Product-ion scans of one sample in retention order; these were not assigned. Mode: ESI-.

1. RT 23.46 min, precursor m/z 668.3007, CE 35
{(452.348; 6)|(496.338; 5)|(549.357; 6)|(606.360; 23)|(624.487; 9)|(650.299; 100)}

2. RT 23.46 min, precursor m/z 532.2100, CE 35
{(242.218; 4)|(316.190; 5)|(414.211; 43)|(415.224; 13)|(496.249; 3)|(513.313; 100)|(514.269; 47)}

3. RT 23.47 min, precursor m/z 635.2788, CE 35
{(221.146; 8)|(239.122; 6)|(257.177; 11)|(284.254; 3)|(377.331; 22)|(488.190; 7)|(504.371; 3)|(505.449; 12)|(506.305; 100)|(590.345; 5)|(591.423; 10)|(593.411; 9)|(616.320; 17)|(617.298; 32)|(618.353; 12)}

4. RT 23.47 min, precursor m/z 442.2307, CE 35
{(145.050; 3)|(394.292; 19)|(398.349; 7)|(412.358; 100)|(424.236; 18)}

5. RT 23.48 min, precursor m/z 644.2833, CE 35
{(529.281; 5)|(591.354; 4)|(599.425; 3)|(609.334; 49)|(626.319; 100)|(627.443; 4)}

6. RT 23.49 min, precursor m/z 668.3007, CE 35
{(452.263; 7)|(496.259; 6)|(549.311; 6)|(606.352; 24)|(624.431; 8)|(650.333; 100)}

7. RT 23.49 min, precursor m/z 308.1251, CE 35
{(119.031; 4)|(126.994; 9)|(162.944; 8)|(179.990; 100)|(202.129; 5)|(246.185; 4)|(247.196; 12)|(264.188; 10)|(291.182; 26)}

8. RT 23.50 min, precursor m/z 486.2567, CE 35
{(341.265; 7)|(443.358; 3)|(451.360; 3)|(452.262; 4)|(468.347; 16)|(469.308; 100)|(470.246; 15)}

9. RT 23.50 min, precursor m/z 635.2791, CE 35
{(221.127; 14)|(239.100; 5)|(257.012; 12)|(377.333; 27)|(488.487; 7)|(505.567; 24)|(506.355; 100)|(590.652; 4)|(591.462; 9)|(593.477; 8)|(616.310; 12)|(617.356; 39)|(618.335; 14)}

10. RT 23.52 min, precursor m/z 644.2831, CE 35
{(529.399; 4)|(591.277; 4)|(599.443; 5)|(609.318; 52)|(626.309; 100)|(627.387; 4)}

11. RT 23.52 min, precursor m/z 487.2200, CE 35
{(340.239; 7)|(341.299; 10)|(451.419; 5)|(452.380; 4)|(468.478; 78)|(469.316; 100)|(470.285; 22)}

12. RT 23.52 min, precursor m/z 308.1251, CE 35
{(119.043; 5)|(127.081; 9)|(163.051; 6)|(179.972; 100)|(202.137; 4)|(246.201; 4)|(247.120; 12)|(264.265; 9)|(291.163; 23)}

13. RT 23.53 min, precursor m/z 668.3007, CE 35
{(452.352; 6)|(496.329; 6)|(549.315; 6)|(606.330; 23)|(624.409; 8)|(650.281; 100)}

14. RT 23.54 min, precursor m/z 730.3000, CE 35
{(685.481; 5)|(686.506; 5)|(694.494; 6)|(695.376; 12)|(711.566; 31)|(712.390; 100)|(713.398; 9)}

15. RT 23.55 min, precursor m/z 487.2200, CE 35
{(340.235; 5)|(341.319; 11)|(443.442; 3)|(451.314; 4)|(452.370; 5)|(468.321; 53)|(469.289; 100)|(470.254; 20)}

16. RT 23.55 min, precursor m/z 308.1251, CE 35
{(118.994; 5)|(127.058; 9)|(163.088; 7)|(179.981; 100)|(202.065; 3)|(246.150; 4)|(247.103; 11)|(264.152; 10)|(291.111; 24)}

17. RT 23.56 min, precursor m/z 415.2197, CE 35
{(127.989; 11)|(215.170; 11)|(286.182; 100)|(371.348; 7)|(397.317; 6)}

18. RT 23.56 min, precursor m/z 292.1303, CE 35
{(127.030; 3)|(248.276; 4)|(274.133; 100)|(275.175; 4)}

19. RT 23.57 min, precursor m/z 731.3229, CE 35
{(485.273; 9)|(695.343; 8)|(712.377; 34)|(713.361; 100)}

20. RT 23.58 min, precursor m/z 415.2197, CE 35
{(127.988; 10)|(215.130; 8)|(286.208; 100)|(371.216; 7)|(397.329; 5)}

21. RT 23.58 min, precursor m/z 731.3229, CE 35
{(485.265; 10)|(695.370; 8)|(712.516; 30)|(713.389; 100)}

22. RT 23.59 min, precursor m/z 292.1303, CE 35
{(126.979; 4)|(248.190; 5)|(274.122; 100)|(275.143; 4)}

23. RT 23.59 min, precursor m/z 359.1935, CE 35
{(212.233; 3)|(240.154; 16)|(258.190; 19)|(315.220; 100)|(328.215; 5)|(340.396; 3)|(341.215; 31)}

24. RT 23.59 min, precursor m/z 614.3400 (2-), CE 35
{(243.245; 14)|(256.195; 17)|(273.273; 15)|(312.293; 7)|(339.256; 7)|(344.275; 27)|(388.295; 32)|(415.357; 9)|(441.408; 9)|(459.329; 87)|(468.266; 7)|(516.260; 9)|(551.442; 8)|(552.417; 27)|(569.359; 21)|(570.436; 38)|(579.514; 12)|(584.404; 7)|(595.430; 39)|(596.405; 100)|(597.466; 7)|(604.377; 7)}

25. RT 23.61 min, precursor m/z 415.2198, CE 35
{(127.939; 10)|(215.154; 8)|(286.213; 100)|(371.258; 6)|(397.273; 4)}

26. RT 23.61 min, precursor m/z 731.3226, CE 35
{(485.260; 8)|(695.284; 8)|(712.627; 22)|(713.378; 100)}

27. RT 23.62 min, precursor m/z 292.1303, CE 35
{(248.158; 5)|(274.142; 100)|(275.175; 4)}

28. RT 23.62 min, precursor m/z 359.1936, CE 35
{(240.151; 17)|(258.217; 19)|(315.196; 100)|(341.249; 32)}

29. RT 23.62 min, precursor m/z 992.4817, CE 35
{(618.373; 9)|(845.441; 14)|(863.557; 13)|(974.441; 100)}

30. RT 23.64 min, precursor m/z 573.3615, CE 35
{(286.192; 100)|(529.424; 4)|(554.318; 10)|(555.305; 31)}

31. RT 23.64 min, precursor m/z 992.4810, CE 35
{(618.453; 8)|(845.499; 17)|(863.559; 15)|(974.445; 100)}

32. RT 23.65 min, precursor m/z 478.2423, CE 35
{(154.008; 3)|(207.215; 4)|(215.144; 3)|(251.224; 39)|(364.371; 7)|(425.314; 11)|(442.343; 6)|(443.297; 10)|(444.367; 16)|(460.254; 32)|(461.310; 100)}

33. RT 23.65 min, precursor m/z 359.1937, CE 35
{(212.235; 4)|(240.132; 17)|(258.209; 20)|(315.189; 100)|(341.238; 23)}

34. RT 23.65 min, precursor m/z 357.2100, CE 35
{(126.962; 32)|(128.022; 4)|(145.070; 35)|(146.068; 5)|(211.211; 100)|(242.226; 4)|(295.263; 8)|(313.312; 27)|(339.177; 44)}

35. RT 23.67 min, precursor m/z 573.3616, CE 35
{(286.250; 100)|(411.103; 4)|(511.392; 4)|(528.467; 4)|(529.458; 13)|(542.457; 4)|(543.449; 5)|(554.301; 15)|(555.333; 87)|(556.417; 3)}

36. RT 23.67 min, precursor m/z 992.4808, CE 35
{(489.354; 3)|(618.362; 9)|(845.519; 15)|(863.503; 14)|(974.476; 100)}

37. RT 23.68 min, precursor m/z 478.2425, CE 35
{(154.062; 3)|(207.173; 4)|(215.101; 4)|(233.116; 3)|(251.115; 41)|(275.172; 3)|(364.314; 7)|(416.252; 4)|(425.297; 10)|(442.280; 8)|(443.267; 12)|(444.288; 15)|(460.301; 27)|(461.305; 100)}

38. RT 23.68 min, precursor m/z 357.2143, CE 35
{(109.011; 4)|(126.931; 36)|(128.087; 5)|(145.106; 35)|(146.100; 4)|(211.208; 100)|(295.308; 5)|(313.346; 30)|(339.274; 42)}

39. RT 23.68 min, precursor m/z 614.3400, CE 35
{(214.959; 5)|(225.164; 5)|(233.221; 5)|(243.112; 10)|(256.101; 16)|(273.165; 16)|(302.286; 5)|(326.279; 5)|(344.276; 23)|(388.300; 22)|(415.291; 9)|(459.322; 100)|(485.453; 7)|(516.309; 11)|(552.428; 27)|(569.316; 17)|(570.396; 33)|(579.515; 9)|(584.467; 5)|(595.407; 33)|(596.380; 80)|(597.366; 10)}

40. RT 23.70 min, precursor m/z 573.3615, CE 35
{(286.227; 100)|(529.410; 3)|(542.172; 3)|(554.345; 12)|(555.287; 24)}

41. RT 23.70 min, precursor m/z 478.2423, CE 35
{(207.173; 3)|(215.205; 4)|(233.188; 4)|(251.212; 41)|(364.271; 8)|(425.294; 14)|(442.390; 10)|(443.321; 14)|(444.307; 13)|(460.380; 37)|(461.290; 100)}

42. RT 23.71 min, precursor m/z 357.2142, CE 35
{(109.041; 3)|(127.023; 35)|(127.991; 6)|(145.070; 37)|(146.002; 4)|(211.118; 100)|(242.236; 4)|(295.248; 4)|(313.288; 24)|(339.207; 47)}

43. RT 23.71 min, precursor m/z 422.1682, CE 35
{(131.025; 4)|(275.222; 11)|(277.266; 34)|(289.245; 19)|(307.136; 64)|(374.210; 13)|(392.238; 100)|(403.477; 7)|(404.308; 44)}

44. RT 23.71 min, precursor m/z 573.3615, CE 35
{(286.262; 100)|(458.422; 3)|(512.281; 3)|(529.344; 7)|(530.362; 14)|(538.321; 4)|(543.280; 4)|(544.327; 5)|(555.375; 61)|(556.333; 65)}

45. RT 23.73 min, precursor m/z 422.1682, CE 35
{(271.149; 3)|(275.177; 10)|(277.171; 48)|(289.208; 23)|(293.267; 4)|(307.130; 70)|(374.176; 17)|(392.231; 100)|(403.431; 8)|(404.206; 49)}

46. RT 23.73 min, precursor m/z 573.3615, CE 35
{(286.187; 100)|(441.277; 3)|(529.456; 11)|(530.337; 13)|(543.383; 4)|(544.397; 4)|(555.333; 71)|(556.290; 65)|(557.232; 3)}

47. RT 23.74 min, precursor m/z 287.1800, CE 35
{(87.901; 99)|(88.984; 7)|(197.076; 100)|(198.154; 25)|(242.170; 28)|(243.237; 13)}

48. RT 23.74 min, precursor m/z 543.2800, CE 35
{(499.306; 100)|(512.383; 9)|(524.305; 3)|(525.365; 6)}

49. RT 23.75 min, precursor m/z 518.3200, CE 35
{(286.180; 4)|(474.327; 100)|(488.424; 6)|(500.229; 59)}

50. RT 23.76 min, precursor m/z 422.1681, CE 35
{(130.973; 3)|(275.151; 10)|(277.133; 44)|(289.161; 16)|(293.322; 4)|(307.221; 71)|(374.251; 14)|(377.254; 4)|(392.281; 100)|(403.357; 9)|(404.228; 43)}

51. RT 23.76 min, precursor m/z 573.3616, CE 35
{(286.204; 100)|(529.413; 10)|(530.374; 13)|(538.273; 4)|(543.286; 3)|(555.373; 52)|(556.344; 59)}

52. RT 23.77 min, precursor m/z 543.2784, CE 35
{(499.332; 100)|(512.328; 9)|(525.324; 6)}

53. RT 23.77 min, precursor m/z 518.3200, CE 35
{(474.348; 100)|(488.335; 4)|(499.659; 3)|(500.389; 31)}

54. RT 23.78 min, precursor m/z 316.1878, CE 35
{(103.965; 4)|(226.127; 6)|(229.207; 19)|(254.286; 10)|(272.217; 7)|(286.204; 100)|(298.149; 11)}

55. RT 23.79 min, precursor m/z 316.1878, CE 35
{(104.018; 5)|(226.148; 6)|(229.182; 20)|(254.315; 9)|(272.309; 7)|(286.199; 100)|(298.184; 12)}

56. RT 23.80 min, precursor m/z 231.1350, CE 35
{(187.071; 100)}

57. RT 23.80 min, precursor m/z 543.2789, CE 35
{(499.335; 100)|(512.353; 9)|(513.314; 4)|(525.332; 6)}

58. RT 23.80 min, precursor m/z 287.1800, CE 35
{(87.937; 100)|(88.983; 10)|(187.074; 4)|(197.122; 96)|(198.210; 31)|(211.172; 4)|(242.159; 35)|(243.205; 16)|(257.212; 3)}

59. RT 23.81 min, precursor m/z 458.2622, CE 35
{(201.077; 4)|(216.217; 6)|(223.197; 5)|(238.271; 4)|(241.168; 7)|(256.075; 3)|(309.171; 7)|(327.294; 16)|(342.279; 3)|(413.292; 5)|(414.328; 10)|(440.285; 100)}

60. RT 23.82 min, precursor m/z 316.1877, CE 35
{(103.936; 4)|(226.088; 5)|(229.144; 20)|(254.278; 8)|(272.240; 6)|(286.283; 100)|(298.167; 9)}

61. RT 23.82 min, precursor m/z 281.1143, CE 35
{(237.092; 100)}

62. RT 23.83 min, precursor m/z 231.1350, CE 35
{(187.089; 100)}

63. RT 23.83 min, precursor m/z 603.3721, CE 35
{(474.226; 9)|(488.251; 3)|(501.537; 5)|(502.459; 3)|(540.471; 4)|(541.260; 7)|(558.256; 12)|(559.407; 26)|(567.366; 6)|(568.319; 6)|(572.394; 4)|(573.469; 5)|(584.454; 56)|(585.363; 100)|(586.407; 5)|(594.039; 4)}

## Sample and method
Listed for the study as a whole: food metagenome, blank sample
Acquired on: LTQ-FT (Thermo Fisher Scientific)
Run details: food: Natto; organism: food metagenome
Study: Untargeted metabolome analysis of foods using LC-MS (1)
